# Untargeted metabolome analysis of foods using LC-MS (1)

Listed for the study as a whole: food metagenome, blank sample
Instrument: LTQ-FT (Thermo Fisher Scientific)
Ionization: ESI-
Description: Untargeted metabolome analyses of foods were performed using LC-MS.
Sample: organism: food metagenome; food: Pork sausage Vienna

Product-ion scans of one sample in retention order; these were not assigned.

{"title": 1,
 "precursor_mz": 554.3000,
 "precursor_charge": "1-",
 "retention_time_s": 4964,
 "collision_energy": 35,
 "mz": [504.405, 493.484, 494.557, 492.439, 518.083, 458.288, 536.200],
 "rel_int": [999, 916, 332, 137, 83, 47, 20]}

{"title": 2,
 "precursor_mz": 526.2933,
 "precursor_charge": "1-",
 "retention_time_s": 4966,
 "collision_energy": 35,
 "mz": [329.330, 285.319, 196.062],
 "rel_int": [999, 151, 20]}

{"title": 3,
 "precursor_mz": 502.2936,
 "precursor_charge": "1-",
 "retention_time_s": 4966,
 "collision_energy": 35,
 "mz": [305.278],
 "rel_int": [999]}

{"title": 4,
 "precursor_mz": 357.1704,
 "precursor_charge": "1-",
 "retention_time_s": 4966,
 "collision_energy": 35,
 "mz": [247.229, 339.386, 313.339, 108.994, 341.277, 248.192, 323.371],
 "rel_int": [999, 223, 55, 54, 46, 43, 22]}

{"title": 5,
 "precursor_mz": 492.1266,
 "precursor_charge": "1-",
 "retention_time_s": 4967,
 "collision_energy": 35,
 "mz": [456.242, 454.224, 455.466, 224.147, 403.340, 457.234],
 "rel_int": [999, 579, 378, 84, 76, 22]}

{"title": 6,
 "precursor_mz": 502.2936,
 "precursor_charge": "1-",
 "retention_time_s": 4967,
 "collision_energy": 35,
 "mz": [279.219, 468.169, 306.300, 307.283, 305.279],
 "rel_int": [999, 116, 112, 106, 61]}

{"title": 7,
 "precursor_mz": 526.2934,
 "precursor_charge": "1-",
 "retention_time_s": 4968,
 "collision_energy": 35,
 "mz": [329.309, 196.043],
 "rel_int": [999, 36]}

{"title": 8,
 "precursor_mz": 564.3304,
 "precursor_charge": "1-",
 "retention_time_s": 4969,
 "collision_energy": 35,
 "mz": [504.358, 279.288],
 "rel_int": [999, 26]}

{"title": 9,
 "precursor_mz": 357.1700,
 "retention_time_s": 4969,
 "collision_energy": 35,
 "mz": [247.115, 339.305, 248.229, 108.965, 341.379, 323.315, 313.322],
 "rel_int": [999, 290, 47, 42, 36, 32, 29]}

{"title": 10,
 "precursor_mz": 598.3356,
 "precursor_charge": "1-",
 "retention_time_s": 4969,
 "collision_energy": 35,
 "mz": [436.419, 508.384, 478.334],
 "rel_int": [999, 28, 24]}

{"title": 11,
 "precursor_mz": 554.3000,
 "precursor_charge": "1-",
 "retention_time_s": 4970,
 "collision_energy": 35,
 "mz": [504.316, 493.467, 494.500, 492.805, 518.162, 516.068, 466.103],
 "rel_int": [999, 780, 167, 77, 31, 22, 21]}

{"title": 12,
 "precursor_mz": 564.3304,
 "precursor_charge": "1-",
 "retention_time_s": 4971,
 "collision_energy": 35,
 "mz": [504.338, 279.402],
 "rel_int": [999, 23]}

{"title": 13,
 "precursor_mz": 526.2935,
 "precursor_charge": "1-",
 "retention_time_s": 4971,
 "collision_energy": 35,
 "mz": [329.304, 330.379, 285.336, 286.319, 214.003, 195.999],
 "rel_int": [999, 531, 111, 58, 22, 21]}

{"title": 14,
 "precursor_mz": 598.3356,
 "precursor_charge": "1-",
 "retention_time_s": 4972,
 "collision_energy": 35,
 "mz": [436.353, 478.434, 562.272],
 "rel_int": [999, 25, 21]}

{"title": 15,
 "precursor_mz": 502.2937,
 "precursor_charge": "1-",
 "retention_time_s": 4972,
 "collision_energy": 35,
 "mz": [306.300, 305.275, 468.265, 214.080],
 "rel_int": [999, 735, 51, 26]}

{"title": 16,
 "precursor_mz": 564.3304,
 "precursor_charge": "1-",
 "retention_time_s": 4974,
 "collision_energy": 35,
 "mz": [504.320, 279.330],
 "rel_int": [999, 26]}

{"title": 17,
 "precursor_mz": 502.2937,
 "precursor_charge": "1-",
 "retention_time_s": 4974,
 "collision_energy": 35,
 "mz": [305.303, 306.276, 468.303],
 "rel_int": [999, 601, 22]}

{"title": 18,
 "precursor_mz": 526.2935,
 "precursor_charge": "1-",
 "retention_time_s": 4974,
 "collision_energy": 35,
 "mz": [329.293, 330.318, 466.378, 467.533, 509.191, 214.104, 491.451, 196.079, 512.299, 279.334],
 "rel_int": [999, 928, 47, 43, 34, 33, 26, 26, 25, 23]}

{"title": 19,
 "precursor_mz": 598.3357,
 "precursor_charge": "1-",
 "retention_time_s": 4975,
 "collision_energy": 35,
 "mz": [436.350, 508.515, 478.358, 580.403],
 "rel_int": [999, 37, 21, 21]}

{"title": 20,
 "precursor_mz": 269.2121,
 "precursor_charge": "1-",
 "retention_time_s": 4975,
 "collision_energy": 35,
 "mz": [251.162, 169.056, 155.115, 141.100, 225.237, 127.142, 207.107],
 "rel_int": [999, 354, 209, 133, 63, 24, 21]}

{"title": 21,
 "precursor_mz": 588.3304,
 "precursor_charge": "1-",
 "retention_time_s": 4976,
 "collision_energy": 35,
 "mz": [528.309, 303.312],
 "rel_int": [999, 21]}

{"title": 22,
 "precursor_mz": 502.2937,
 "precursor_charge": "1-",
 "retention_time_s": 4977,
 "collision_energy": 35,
 "mz": [305.314, 306.303, 468.255],
 "rel_int": [999, 512, 21]}

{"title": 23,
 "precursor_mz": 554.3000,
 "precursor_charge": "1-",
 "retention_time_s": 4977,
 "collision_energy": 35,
 "mz": [504.325, 493.450, 494.506, 492.433],
 "rel_int": [999, 516, 123, 31]}

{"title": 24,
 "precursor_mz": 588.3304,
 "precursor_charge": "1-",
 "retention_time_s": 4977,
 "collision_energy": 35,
 "mz": [528.309, 529.310],
 "rel_int": [999, 462]}

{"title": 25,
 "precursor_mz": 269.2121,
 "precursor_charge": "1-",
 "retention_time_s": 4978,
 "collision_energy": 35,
 "mz": [251.290, 169.103, 141.015, 155.113, 225.104, 223.063, 233.237, 142.899, 151.080, 207.252],
 "rel_int": [999, 218, 169, 134, 66, 57, 46, 30, 24, 21]}

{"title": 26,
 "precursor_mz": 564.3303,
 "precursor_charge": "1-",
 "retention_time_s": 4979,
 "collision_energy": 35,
 "mz": [504.352, 505.306],
 "rel_int": [999, 156]}

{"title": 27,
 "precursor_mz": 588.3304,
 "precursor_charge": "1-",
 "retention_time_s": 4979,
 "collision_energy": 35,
 "mz": [528.311, 303.303],
 "rel_int": [999, 44]}

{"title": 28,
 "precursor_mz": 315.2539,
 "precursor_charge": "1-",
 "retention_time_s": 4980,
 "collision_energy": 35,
 "mz": [297.328, 279.203, 295.246, 171.140, 293.289, 298.258, 155.068],
 "rel_int": [999, 130, 92, 89, 31, 30, 26]}

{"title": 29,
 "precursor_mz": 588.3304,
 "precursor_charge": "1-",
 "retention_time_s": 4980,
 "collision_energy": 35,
 "mz": [528.303, 529.415],
 "rel_int": [999, 531]}

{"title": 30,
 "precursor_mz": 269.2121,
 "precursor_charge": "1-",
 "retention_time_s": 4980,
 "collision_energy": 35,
 "mz": [251.228, 169.036, 141.124, 155.163, 223.190, 143.123, 225.226, 113.044, 126.850],
 "rel_int": [999, 236, 154, 92, 83, 75, 65, 27, 22]}

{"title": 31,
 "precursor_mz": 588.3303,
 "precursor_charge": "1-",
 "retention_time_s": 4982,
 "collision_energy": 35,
 "mz": [528.310, 303.393],
 "rel_int": [999, 25]}

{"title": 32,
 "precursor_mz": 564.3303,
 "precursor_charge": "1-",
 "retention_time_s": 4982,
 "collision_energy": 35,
 "mz": [504.351, 505.300],
 "rel_int": [999, 166]}

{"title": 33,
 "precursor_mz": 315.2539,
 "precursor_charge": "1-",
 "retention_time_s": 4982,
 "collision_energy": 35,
 "mz": [297.272, 279.326, 171.052, 155.125, 127.082, 141.101],
 "rel_int": [999, 115, 81, 28, 24, 22]}

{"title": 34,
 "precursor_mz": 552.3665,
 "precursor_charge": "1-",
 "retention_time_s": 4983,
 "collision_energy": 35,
 "mz": [492.421, 456.302, 221.920],
 "rel_int": [999, 40, 32]}

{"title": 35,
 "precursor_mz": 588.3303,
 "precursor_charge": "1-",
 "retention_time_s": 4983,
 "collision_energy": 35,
 "mz": [528.315, 529.318],
 "rel_int": [999, 394]}

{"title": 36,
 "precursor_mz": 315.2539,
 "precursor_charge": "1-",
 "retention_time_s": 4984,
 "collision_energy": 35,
 "mz": [297.277, 279.278, 295.314, 171.129, 155.159, 293.331, 141.066],
 "rel_int": [999, 128, 84, 72, 28, 26, 21]}

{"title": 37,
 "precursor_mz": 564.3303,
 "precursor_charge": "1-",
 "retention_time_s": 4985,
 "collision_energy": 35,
 "mz": [504.319, 505.321],
 "rel_int": [999, 190]}

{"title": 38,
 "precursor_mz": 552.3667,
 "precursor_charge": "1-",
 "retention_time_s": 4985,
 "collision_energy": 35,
 "mz": [492.423, 456.252, 221.821, 516.123],
 "rel_int": [999, 36, 23, 20]}

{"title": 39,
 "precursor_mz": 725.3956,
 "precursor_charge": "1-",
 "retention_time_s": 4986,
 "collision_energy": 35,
 "mz": [679.272, 707.331, 664.627, 397.184, 706.314, 679.888, 511.848, 581.371, 674.670, 670.840],
 "rel_int": [999, 103, 87, 69, 49, 40, 34, 22, 21, 20]}

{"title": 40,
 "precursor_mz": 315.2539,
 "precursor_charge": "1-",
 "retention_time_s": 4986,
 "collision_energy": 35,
 "mz": [297.279, 298.320, 279.266, 171.092, 295.299, 280.349, 155.136, 141.013, 172.159, 311.342],
 "rel_int": [999, 547, 111, 99, 76, 65, 34, 32, 27, 24]}

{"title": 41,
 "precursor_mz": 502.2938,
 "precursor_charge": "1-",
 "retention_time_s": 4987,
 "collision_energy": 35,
 "mz": [305.276],
 "rel_int": [999]}

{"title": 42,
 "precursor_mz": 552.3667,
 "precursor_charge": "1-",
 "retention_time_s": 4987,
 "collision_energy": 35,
 "mz": [492.441, 456.326, 221.862],
 "rel_int": [999, 46, 28]}

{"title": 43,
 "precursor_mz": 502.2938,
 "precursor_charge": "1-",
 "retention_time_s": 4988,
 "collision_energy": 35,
 "mz": [279.246, 306.354, 468.097, 305.291, 307.373],
 "rel_int": [999, 187, 97, 59, 48]}

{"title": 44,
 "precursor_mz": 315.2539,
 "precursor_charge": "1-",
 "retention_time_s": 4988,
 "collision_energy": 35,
 "mz": [297.228, 298.290, 279.275, 171.066, 295.349, 280.332, 311.350, 155.037, 141.070, 127.114],
 "rel_int": [999, 548, 115, 94, 84, 65, 34, 31, 25, 23]}

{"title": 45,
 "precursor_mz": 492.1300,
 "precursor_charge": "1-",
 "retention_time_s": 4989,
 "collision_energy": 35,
 "mz": [456.197, 454.257, 455.225, 224.152, 403.372, 457.236],
 "rel_int": [999, 450, 241, 55, 40, 21]}

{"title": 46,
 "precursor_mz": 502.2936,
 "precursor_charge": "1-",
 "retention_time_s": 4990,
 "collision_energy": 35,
 "mz": [305.313],
 "rel_int": [999]}

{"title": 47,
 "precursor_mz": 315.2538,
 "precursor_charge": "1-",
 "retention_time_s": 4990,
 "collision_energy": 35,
 "mz": [297.281, 298.297, 279.296, 171.107, 295.333, 141.062, 155.157, 311.295],
 "rel_int": [999, 405, 125, 99, 90, 37, 36, 28]}

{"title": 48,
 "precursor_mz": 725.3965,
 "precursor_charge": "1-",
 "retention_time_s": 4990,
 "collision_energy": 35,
 "mz": [679.319, 397.073, 707.325, 664.663, 367.444, 693.617, 706.423],
 "rel_int": [999, 85, 78, 51, 48, 27, 22]}

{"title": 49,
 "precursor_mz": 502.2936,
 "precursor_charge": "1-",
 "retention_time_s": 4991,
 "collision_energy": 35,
 "mz": [279.272, 306.323, 468.174, 305.283, 242.155, 469.258],
 "rel_int": [999, 116, 102, 50, 24, 22]}

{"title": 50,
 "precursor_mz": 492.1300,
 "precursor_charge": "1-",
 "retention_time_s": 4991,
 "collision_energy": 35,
 "mz": [456.257, 454.243, 455.202, 224.117, 403.415],
 "rel_int": [999, 448, 246, 43, 40]}

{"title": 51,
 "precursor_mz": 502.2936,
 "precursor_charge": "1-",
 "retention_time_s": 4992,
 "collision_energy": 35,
 "mz": [305.287],
 "rel_int": [999]}

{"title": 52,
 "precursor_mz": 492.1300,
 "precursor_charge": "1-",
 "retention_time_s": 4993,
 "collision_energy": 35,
 "mz": [456.309, 454.205, 455.246, 224.029, 457.270, 403.413],
 "rel_int": [999, 398, 192, 43, 30, 27]}

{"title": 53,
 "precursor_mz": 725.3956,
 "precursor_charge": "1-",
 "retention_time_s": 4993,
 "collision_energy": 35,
 "mz": [679.333, 688.958, 706.478, 711.143, 397.322, 687.296, 255.237, 664.526, 707.818, 627.131],
 "rel_int": [999, 102, 67, 33, 29, 28, 26, 23, 22, 21]}

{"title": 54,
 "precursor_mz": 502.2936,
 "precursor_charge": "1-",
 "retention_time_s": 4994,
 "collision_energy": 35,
 "mz": [279.258, 468.139, 469.200, 242.077, 305.347],
 "rel_int": [999, 145, 34, 28, 25]}

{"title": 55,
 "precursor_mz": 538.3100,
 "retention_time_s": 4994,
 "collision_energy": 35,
 "mz": [478.367, 502.139, 500.125],
 "rel_int": [999, 88, 25]}

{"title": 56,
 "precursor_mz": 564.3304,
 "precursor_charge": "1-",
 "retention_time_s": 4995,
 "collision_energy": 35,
 "mz": [504.325, 279.234],
 "rel_int": [999, 21]}

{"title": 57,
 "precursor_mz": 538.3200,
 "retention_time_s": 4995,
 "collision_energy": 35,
 "mz": [478.337, 502.230, 500.067],
 "rel_int": [999, 69, 38]}

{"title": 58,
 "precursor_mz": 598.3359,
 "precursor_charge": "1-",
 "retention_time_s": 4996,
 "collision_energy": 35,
 "mz": [436.380, 478.336],
 "rel_int": [999, 27]}

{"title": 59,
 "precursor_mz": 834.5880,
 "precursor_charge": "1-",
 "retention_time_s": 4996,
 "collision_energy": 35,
 "mz": [315.315, 504.390, 279.273, 774.548, 712.564, 776.100, 756.310, 297.138, 775.442, 743.367],
 "rel_int": [999, 856, 356, 176, 55, 44, 43, 41, 41, 38]}

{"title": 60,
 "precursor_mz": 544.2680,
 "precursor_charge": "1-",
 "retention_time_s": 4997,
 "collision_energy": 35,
 "mz": [457.334, 492.576, 508.336, 493.483, 152.805, 494.373, 506.172, 527.789, 484.312],
 "rel_int": [999, 167, 75, 72, 44, 30, 29, 25, 24]}

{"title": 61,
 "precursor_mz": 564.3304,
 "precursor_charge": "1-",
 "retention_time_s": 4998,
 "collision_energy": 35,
 "mz": [504.316],
 "rel_int": [999]}

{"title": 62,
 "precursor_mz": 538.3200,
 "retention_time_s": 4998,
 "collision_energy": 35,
 "mz": [478.355, 502.314, 500.055],
 "rel_int": [999, 43, 33]}

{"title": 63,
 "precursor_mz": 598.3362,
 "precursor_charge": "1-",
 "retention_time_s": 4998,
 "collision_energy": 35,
 "mz": [436.411],
 "rel_int": [999]}

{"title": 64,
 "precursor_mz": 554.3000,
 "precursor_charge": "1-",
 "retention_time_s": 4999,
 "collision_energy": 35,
 "mz": [504.299, 493.446, 494.491, 518.091, 492.300, 458.151],
 "rel_int": [999, 523, 159, 50, 48, 23]}

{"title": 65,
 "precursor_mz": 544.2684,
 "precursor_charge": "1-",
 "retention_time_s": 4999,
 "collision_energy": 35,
 "mz": [457.233, 492.364, 493.402, 508.195, 152.931, 494.518, 416.115, 526.329],
 "rel_int": [999, 106, 75, 29, 28, 27, 22, 21]}

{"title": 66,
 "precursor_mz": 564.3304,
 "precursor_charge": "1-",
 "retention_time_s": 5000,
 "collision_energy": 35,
 "mz": [504.340, 279.323],
 "rel_int": [999, 22]}

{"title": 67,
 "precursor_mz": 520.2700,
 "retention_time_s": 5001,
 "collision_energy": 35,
 "mz": [433.258, 484.059, 482.191, 152.882, 446.215, 448.313, 474.258, 501.524],
 "rel_int": [999, 406, 154, 75, 44, 42, 23, 20]}

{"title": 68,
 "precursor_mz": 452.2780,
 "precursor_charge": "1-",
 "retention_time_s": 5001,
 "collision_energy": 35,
 "mz": [255.314],
 "rel_int": [999]}

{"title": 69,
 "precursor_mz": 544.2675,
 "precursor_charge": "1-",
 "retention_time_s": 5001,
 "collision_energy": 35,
 "mz": [457.263, 492.412, 493.516, 152.952, 508.235, 526.490, 476.311, 530.126],
 "rel_int": [999, 82, 48, 44, 40, 27, 21, 21]}

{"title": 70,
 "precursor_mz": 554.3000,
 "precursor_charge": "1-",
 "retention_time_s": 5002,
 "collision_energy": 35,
 "mz": [504.411, 493.454, 494.572, 492.443, 517.962, 458.225, 516.253, 519.134],
 "rel_int": [999, 478, 97, 66, 35, 32, 25, 23]}

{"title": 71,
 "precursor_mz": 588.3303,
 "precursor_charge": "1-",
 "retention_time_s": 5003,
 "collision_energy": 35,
 "mz": [528.393, 303.311],
 "rel_int": [999, 30]}

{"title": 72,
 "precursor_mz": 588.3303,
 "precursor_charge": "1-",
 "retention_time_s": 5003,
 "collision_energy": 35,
 "mz": [528.328, 529.317],
 "rel_int": [999, 472]}

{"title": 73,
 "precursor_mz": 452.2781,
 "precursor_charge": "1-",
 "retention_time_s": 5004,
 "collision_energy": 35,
 "mz": [255.233],
 "rel_int": [999]}

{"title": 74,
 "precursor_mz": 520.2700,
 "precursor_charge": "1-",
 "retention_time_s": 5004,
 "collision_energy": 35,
 "mz": [433.337, 484.187, 482.144, 152.926, 446.295, 485.083],
 "rel_int": [999, 263, 79, 61, 28, 21]}

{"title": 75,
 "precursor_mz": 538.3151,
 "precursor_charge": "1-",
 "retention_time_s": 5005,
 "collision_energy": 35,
 "mz": [479.432, 478.387, 503.124],
 "rel_int": [999, 697, 34]}

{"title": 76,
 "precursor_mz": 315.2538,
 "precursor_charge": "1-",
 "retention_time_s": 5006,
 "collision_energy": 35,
 "mz": [297.268, 279.275, 295.304, 171.091, 298.269, 293.294, 155.051],
 "rel_int": [999, 114, 81, 68, 29, 29, 28]}

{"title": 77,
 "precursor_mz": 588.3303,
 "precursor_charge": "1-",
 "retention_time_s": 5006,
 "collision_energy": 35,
 "mz": [528.330, 303.279],
 "rel_int": [999, 34]}

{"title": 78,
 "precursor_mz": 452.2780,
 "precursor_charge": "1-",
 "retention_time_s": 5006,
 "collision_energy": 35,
 "mz": [255.214],
 "rel_int": [999]}

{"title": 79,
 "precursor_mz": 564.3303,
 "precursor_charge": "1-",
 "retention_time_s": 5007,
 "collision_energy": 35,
 "mz": [504.350, 505.447, 279.348],
 "rel_int": [999, 349, 26]}

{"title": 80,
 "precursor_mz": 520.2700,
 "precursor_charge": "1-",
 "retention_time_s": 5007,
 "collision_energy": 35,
 "mz": [433.356, 484.101, 152.951, 482.178, 446.175, 452.246],
 "rel_int": [999, 164, 70, 63, 45, 24]}

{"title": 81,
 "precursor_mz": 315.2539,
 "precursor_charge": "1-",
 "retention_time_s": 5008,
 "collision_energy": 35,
 "mz": [297.294, 279.269, 171.039, 295.265, 155.090, 141.110, 293.310],
 "rel_int": [999, 123, 75, 73, 27, 25, 25]}

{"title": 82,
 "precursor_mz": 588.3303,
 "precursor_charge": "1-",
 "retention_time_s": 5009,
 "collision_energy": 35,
 "mz": [528.313, 303.307],
 "rel_int": [999, 24]}

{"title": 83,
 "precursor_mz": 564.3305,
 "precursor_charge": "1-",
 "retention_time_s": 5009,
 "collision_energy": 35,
 "mz": [504.392, 505.430],
 "rel_int": [999, 949]}

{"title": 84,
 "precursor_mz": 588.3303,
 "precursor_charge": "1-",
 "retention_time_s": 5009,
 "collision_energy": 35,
 "mz": [528.315, 529.394],
 "rel_int": [999, 521]}

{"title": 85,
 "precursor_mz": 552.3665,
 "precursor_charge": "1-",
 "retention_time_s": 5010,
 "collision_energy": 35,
 "mz": [492.440, 456.253, 221.809, 516.192],
 "rel_int": [999, 42, 39, 26]}

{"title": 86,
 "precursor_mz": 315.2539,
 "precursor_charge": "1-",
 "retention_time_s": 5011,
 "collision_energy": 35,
 "mz": [297.322, 279.300, 295.240, 171.126, 155.047, 293.368],
 "rel_int": [999, 130, 97, 87, 36, 26]}

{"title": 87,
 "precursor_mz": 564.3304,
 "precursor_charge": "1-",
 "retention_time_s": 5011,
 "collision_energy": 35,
 "mz": [504.384, 505.354],
 "rel_int": [999, 475]}

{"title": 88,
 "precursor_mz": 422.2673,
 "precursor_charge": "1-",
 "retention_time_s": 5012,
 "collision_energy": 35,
 "mz": [196.099, 361.270, 225.230, 140.029, 386.746, 152.947, 384.209, 403.438, 379.379, 385.996],
 "rel_int": [999, 645, 221, 79, 29, 28, 27, 24, 22, 21]}

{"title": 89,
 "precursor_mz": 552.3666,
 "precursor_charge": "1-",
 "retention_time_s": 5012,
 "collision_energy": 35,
 "mz": [492.420, 456.317, 221.814],
 "rel_int": [999, 52, 41]}

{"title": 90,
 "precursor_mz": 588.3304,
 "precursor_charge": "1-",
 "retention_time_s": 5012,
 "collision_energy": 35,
 "mz": [528.320, 529.315],
 "rel_int": [999, 483]}

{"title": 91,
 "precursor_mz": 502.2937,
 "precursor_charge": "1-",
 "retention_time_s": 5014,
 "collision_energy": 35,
 "mz": [305.258],
 "rel_int": [999]}

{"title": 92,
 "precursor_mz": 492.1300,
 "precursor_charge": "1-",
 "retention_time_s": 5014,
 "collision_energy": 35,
 "mz": [456.280, 454.182, 455.458, 224.047, 403.357],
 "rel_int": [999, 512, 344, 27, 21]}

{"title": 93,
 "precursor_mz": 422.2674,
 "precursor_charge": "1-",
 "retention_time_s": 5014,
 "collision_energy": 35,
 "mz": [195.988, 361.308, 225.239, 139.964, 386.056, 379.347, 152.880, 363.202, 223.245],
 "rel_int": [999, 824, 196, 109, 41, 30, 27, 25, 24]}

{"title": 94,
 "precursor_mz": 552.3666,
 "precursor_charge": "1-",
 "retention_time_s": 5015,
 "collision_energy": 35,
 "mz": [492.420, 456.197, 221.909],
 "rel_int": [999, 48, 41]}

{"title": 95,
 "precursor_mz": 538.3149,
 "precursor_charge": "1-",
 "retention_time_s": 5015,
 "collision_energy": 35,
 "mz": [479.377, 478.418, 503.184, 501.056],
 "rel_int": [999, 772, 39, 26]}

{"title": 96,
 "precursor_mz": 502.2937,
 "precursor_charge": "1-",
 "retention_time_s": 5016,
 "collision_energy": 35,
 "mz": [305.349],
 "rel_int": [999]}

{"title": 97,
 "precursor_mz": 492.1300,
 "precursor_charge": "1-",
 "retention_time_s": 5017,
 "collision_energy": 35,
 "mz": [456.194, 454.245, 455.232, 224.158],
 "rel_int": [999, 438, 225, 31]}

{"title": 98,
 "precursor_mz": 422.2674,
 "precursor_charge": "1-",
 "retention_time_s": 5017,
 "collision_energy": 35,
 "mz": [196.041, 361.376, 225.211, 139.997, 386.105, 152.964, 379.406],
 "rel_int": [999, 849, 223, 81, 52, 41, 38]}

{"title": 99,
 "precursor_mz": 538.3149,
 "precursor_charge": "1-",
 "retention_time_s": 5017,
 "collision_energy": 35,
 "mz": [479.421, 478.376, 503.117, 501.090],
 "rel_int": [999, 895, 29, 20]}

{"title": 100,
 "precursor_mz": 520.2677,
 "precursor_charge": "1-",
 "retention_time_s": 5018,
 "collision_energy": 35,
 "mz": [433.301, 434.289, 152.958, 485.207, 397.448, 483.265, 484.127, 447.322, 467.339],
 "rel_int": [999, 617, 122, 74, 38, 34, 33, 31, 31]}
